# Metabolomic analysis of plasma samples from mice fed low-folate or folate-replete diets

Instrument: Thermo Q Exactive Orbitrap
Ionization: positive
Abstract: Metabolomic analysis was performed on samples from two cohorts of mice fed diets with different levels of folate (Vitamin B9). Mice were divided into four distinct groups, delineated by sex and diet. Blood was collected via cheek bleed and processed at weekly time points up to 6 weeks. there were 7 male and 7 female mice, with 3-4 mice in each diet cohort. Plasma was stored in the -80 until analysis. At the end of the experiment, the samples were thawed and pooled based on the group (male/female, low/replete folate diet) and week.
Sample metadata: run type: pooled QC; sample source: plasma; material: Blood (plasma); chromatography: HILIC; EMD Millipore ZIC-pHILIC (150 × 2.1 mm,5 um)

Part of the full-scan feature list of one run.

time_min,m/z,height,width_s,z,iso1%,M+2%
2.80,253.191,8.6e5,24,-,-,-
2.82,204.087,1.2e6,32,-,-,-
2.84,202.180,4.8e7,19,1,12,-
2.96,73.065,2.3e6,20,-,-,-
2.96,400.115,6.9e5,31,1,21,-
3.00,123.055,2.3e7,12,1,7,-
3.02,136.039,6.8e5,13,-,-,-
3.04,124.112,1.2e6,8,-,-,-
3.04,154.050,1.1e6,13,-,-,-
3.04,118.086,9.6e5,30,-,-,-
3.06,124.087,2.6e6,5,-,-,-
3.06,430.126,1.1e6,33,1,24,-
3.10,246.170,1.3e6,23,-,-,-
3.10,247.108,9.3e5,17,1,14,-
3.16,124.112,1.5e6,11,-,-,-
3.18,170.118,7.2e6,28,1,11,-
3.18,153.066,4.8e6,18,1,7,-
3.18,146.980,1.8e6,74,-,-,-
3.18,188.128,1.7e6,28,1,10,-
3.18,239.175,1.6e6,23,-,-,-
3.18,210.110,8.9e5,25,1,10,-
3.20,124.087,2.4e6,8,-,-,-
3.20,171.149,1.1e6,1104,-,-,-
3.24,125.096,7.6e5,27,1,8,-
3.24,153.091,6.7e5,28,-,-,-
3.26,142.123,2.6e6,27,-,-,-
3.28,130.086,5.4e6,16,1,7,-
3.28,148.097,2.5e6,14,1,6,-
3.30,104.071,8.6e5,156,-,-,-
3.34,124.087,2.3e6,6,-,-,-
3.36,171.113,3.1e6,5,-,-,-
3.36,73.065,2.6e6,11,-,-,-
3.38,134.081,4.4e6,5,-,-,-
3.44,146.980,1.6e6,21,-,-,-
3.46,124.087,2.1e6,5,-,-,-
3.48,134.081,8.6e6,13,1,5,-
3.50,139.050,6.6e5,6,-,-,-
3.52,116.071,3.2e6,17,1,5,-
3.52,106.086,2.8e6,11,1,4,-
3.52,73.065,2.3e6,10,-,-,-
3.60,73.065,2.6e6,7,-,-,-
3.62,124.087,2.4e6,11,-,-,-
3.62,154.061,6.8e5,23,1,8,-
3.64,121.040,3.0e6,18,1,4,-
3.66,139.050,1.8e6,17,1,7,-
3.70,232.154,5.8e6,27,1,12,-
3.79,168.066,8.6e5,16,1,9,-
3.83,150.055,7.0e5,14,1,8,-
3.85,171.113,3.0e6,25,-,-,-
3.87,73.065,2.3e6,24,-,-,-
3.91,118.086,8.9e5,55,-,-,-
3.93,95.060,9.0e5,34,-,-,-
3.93,139.075,7.9e5,10,-,-,-
3.99,124.087,2.4e6,31,-,-,-
4.03,134.060,1.9e6,13,1,9,-
4.05,146.980,1.6e6,13,-,-,-
4.10,156.102,2.9e6,29,1,9,-
4.10,128.107,1.1e6,8,1,10,-
4.10,174.113,9.9e5,28,1,10,-
4.10,139.075,9.5e5,19,-,-,-
4.20,73.065,2.1e6,10,-,-,-
4.28,171.113,2.9e6,10,-,-,-
4.28,73.065,2.3e6,12,-,-,-
4.28,114.055,1.5e6,22,-,-,-
4.30,124.087,2.7e6,16,-,-,-
4.32,146.980,1.5e6,12,-,-,-
4.34,139.050,3.3e6,14,1,6,-
4.41,177.095,2.0e6,8,-,-,-
4.45,171.113,2.9e6,6,-,-,-
4.45,130.086,2.8e6,13,-,-,-
4.45,149.023,2.2e6,59,-,-,-
4.47,135.102,2.3e7,165,-,-,-
4.47,117.091,1.9e6,133,-,-,-
4.51,139.050,1.4e6,7,-,-,-
4.53,177.095,3.1e6,7,-,-,-
4.53,171.113,2.5e6,5,-,-,-
4.55,84.044,1.1e6,14,-,-,-
4.59,124.087,2.7e6,10,-,-,-
4.61,130.086,4.0e6,10,1,6,-
4.61,159.065,9.5e5,24,1,7,-
4.63,176.092,4.5e7,24,1,8,1
4.63,130.050,7.8e6,24,1,6,-
4.63,258.170,3.7e6,14,1,15,-
4.63,84.044,1.4e6,12,1,5,-
4.63,166.073,7.0e5,23,1,10,-
4.67,220.118,3.2e6,30,-,-,-
4.67,149.023,2.1e6,931,-,-,-
4.69,114.066,2.1e7,17,1,5,-
4.69,117.085,1.1e7,17,1,4,-
4.69,124.087,2.5e6,8,-,-,-
4.71,218.139,5.2e6,25,1,12,-
4.75,129.105,1.1e6,5,-,-,-
4.79,226.082,1.1e6,18,1,13,-
4.81,162.076,1.7e6,18,1,6,-
4.81,95.060,9.1e5,53,-,-,-
4.81,121.084,8.7e5,6,-,-,-
4.87,73.065,2.4e6,7,-,-,-
4.93,158.118,2.8e6,20,1,8,-
4.93,130.050,1.3e6,8,-,-,-
4.93,101.060,6.3e5,56,-,-,-
4.97,103.054,7.1e5,20,-,-,-
4.99,118.065,9.5e5,14,-,-,-
4.99,149.060,7.3e5,23,-,-,-
5.03,120.081,3.9e7,22,1,7,-
5.03,128.101,1.5e6,20,-,-,-
5.03,413.137,6.8e5,23,1,23,-
5.03,229.155,6.6e5,23,1,13,-
5.05,212.095,7.7e7,195,1,7,4
5.05,166.086,4.1e7,22,1,10,-
5.05,176.114,2.0e7,22,-,-,-
5.05,129.105,1.9e7,22,-,-,-
5.05,175.110,1.5e6,22,-,-,-
5.05,118.086,1.1e6,59,-,-,-
5.05,111.081,6.8e5,22,-,-,-
5.09,73.065,2.3e6,7,-,-,-
5.09,142.086,8.3e5,10,-,-,-
5.13,168.069,6.8e5,55,-,-,-
5.15,124.087,2.9e6,43,-,-,-
5.15,121.084,2.0e6,11,-,-,-
5.19,120.102,1.5e6,12,1,5,-
5.21,73.065,2.0e6,6,-,-,-
5.21,142.086,1.1e6,18,1,9,-
5.27,125.071,3.1e6,173,-,-,-
5.27,95.060,1.0e6,29,-,-,-
5.29,73.065,2.2e6,6,-,-,-
5.31,171.113,3.2e6,47,-,-,-
5.31,114.091,1.8e6,23,-,-,-
5.37,112.051,2.7e6,16,1,5,12
5.37,146.980,1.9e6,65,1,5,-
5.39,117.091,1.6e6,27,-,-,-
5.41,73.065,2.3e6,17,-,-,-
5.41,132.102,1.7e6,5,-,-,-
5.41,95.060,1.1e6,17,-,-,-
5.41,144.102,1.0e6,5,-,-,-
5.49,132.102,6.1e6,5,-,-,-
5.51,86.096,5.4e6,12,-,-,-
5.61,102.066,6.3e5,13,-,-,-
5.63,132.102,2.2e7,8,-,-,-
5.63,144.102,7.8e6,18,1,8,-
5.67,118.086,1.1e6,18,-,-,-
5.69,209.092,6.6e5,20,1,10,-
5.70,124.087,3.0e6,15,-,-,-
5.70,92.110,2.3e6,8,-,-,-
5.72,132.102,3.0e7,6,1,0,-
5.74,139.119,6.3e6,18,-,-,-
5.74,133.105,2.1e6,20,1,4,7
5.78,76.076,5.9e6,8,-,-,-
5.80,124.087,2.7e6,9,-,-,-
5.82,89.060,2.9e6,72,-,-,-
5.82,117.091,1.8e6,53,-,-,-
5.84,76.076,7.4e6,5,1,3,-
5.84,118.086,1.4e6,12,-,-,-
5.84,95.060,1.3e6,19,-,-,-
5.94,76.076,6.7e6,8,-,-,-
5.94,125.071,3.0e6,5,-,-,-
5.94,124.087,2.9e6,13,-,-,-
5.96,204.123,9.6e7,19,1,10,1
5.96,95.060,1.2e6,5,-,-,-
5.96,202.119,9.5e5,23,1,10,73
5.98,162.076,6.8e6,17,1,8,1
5.98,76.076,6.8e6,9,-,-,-
5.98,85.028,6.9e5,18,-,-,-
6.00,92.110,2.4e6,10,-,-,-
6.00,145.050,7.4e5,18,-,-,-
6.00,116.071,7.0e5,19,-,-,-
6.02,89.060,2.8e6,5,-,-,-
6.02,73.065,2.6e6,25,-,-,-
6.02,130.050,1.3e6,19,1,6,-
6.06,125.071,2.9e6,18,-,-,-
6.10,86.096,1.5e7,8,1,6,-
6.10,119.090,5.0e6,7,-,-,-
6.12,239.139,9.9e5,107,-,-,-
6.14,137.046,3.3e7,8,-,-,-
6.14,86.096,1.6e7,11,1,6,-
6.14,139.119,9.0e6,17,-,-,-
6.14,118.090,8.7e5,12,-,-,-
6.16,92.110,4.6e6,11,-,-,-
6.18,118.086,1.5e8,17,1,0,-
6.18,291.070,6.5e6,18,1,11,1
6.18,269.088,3.9e6,19,1,13,-
6.18,307.044,2.6e6,18,1,12,9
6.18,150.058,2.5e6,4,-,-,-
6.18,146.980,1.9e6,50,-,-,-
6.20,119.090,8.6e6,14,1,3,-
6.20,198.087,2.0e6,18,1,9,-
6.22,124.087,2.8e6,18,-,-,-
6.22,212.084,7.0e5,43,-,-,-
6.26,146.060,1.7e6,5,-,-,-
6.28,104.053,4.3e6,8,-,-,-
6.28,141.066,1.8e6,5,-,-,-
6.28,114.091,1.8e6,145,-,-,-
6.28,248.149,1.2e6,19,1,11,-
6.28,473.178,9.9e5,13,1,25,-
6.30,88.076,9.6e5,32,-,-,-
6.36,150.058,3.2e7,17,1,6,6
6.36,104.053,5.0e6,11,-,-,-
6.36,194.085,8.5e5,131,-,-,-
6.36,409.187,7.0e5,14,1,22,-
6.36,383.217,6.8e5,151,-,-,-
6.38,133.032,1.6e7,15,1,6,5
